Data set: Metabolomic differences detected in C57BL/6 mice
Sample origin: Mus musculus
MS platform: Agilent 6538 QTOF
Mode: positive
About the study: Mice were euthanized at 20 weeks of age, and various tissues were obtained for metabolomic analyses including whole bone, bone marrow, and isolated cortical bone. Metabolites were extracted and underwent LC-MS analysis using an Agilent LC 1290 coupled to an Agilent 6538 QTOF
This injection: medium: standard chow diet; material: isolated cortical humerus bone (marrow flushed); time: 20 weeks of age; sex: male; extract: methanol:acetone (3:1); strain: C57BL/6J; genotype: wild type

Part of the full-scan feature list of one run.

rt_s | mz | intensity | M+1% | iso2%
304 | 923.614 | 2.4e3 | 62 | -
304 | 846.365 | 2.4e3 | - | -
304 | 688.248 | 2.0e3 | - | -
305 | 831.377 | 8.4e3 | 42 | -
305 | 519.221 | 5.9e3 | - | -
305 | 382.201 | 5.6e3 | - | -
305 | 1071.529 | 5.4e3 | - | -
305 | 394.206 | 5.0e3 | - | -
305 | 787.411 | 4.4e3 | - | -
305 | 803.339 | 4.1e3 | - | -
305 | 656.347 | 3.6e3 | - | -
305 | 817.885 | 3.1e3 | - | -
305 | 940.461 | 3.0e3 | - | -
305 | 1014.389 | 2.8e3 | - | -
305 | 751.850 | 2.5e3 | - | -
305 | 780.828 | 2.3e3 | - | -
305 | 884.327 | 2.2e3 | - | -
305 | 912.895 | 2.1e3 | - | -
305 | 839.372 | 2.0e3 | - | -
305 | 1000.416 | 1.8e3 | - | -
305 | 876.341 | 1.8e3 | - | -
305 | 632.239 | 1.7e3 | - | -
305 | 972.362 | 1.7e3 | - | -
305 | 763.308 | 1.6e3 | - | -
305 | 1007.400 | 1.4e3 | - | -
307 | 605.216 | 9.8e3 | 22 | -
307 | 444.199 | 9.0e3 | 44 | -
307 | 736.283 | 8.8e3 | 37 | 83
307 | 304.147 | 7.1e3 | - | -
307 | 410.135 | 6.0e3 | - | -
307 | 681.277 | 5.9e3 | 35 | -
307 | 225.118 | 5.5e3 | - | -
307 | 672.275 | 4.0e3 | - | -
307 | 867.353 | 3.6e3 | 60 | -
307 | 703.256 | 3.5e3 | - | -
307 | 474.146 | 3.3e3 | - | -
307 | 550.204 | 3.0e3 | - | -
307 | 579.159 | 2.9e3 | - | -
307 | 987.367 | 1.8e3 | - | -
307 | 1036.383 | 1.7e3 | - | -
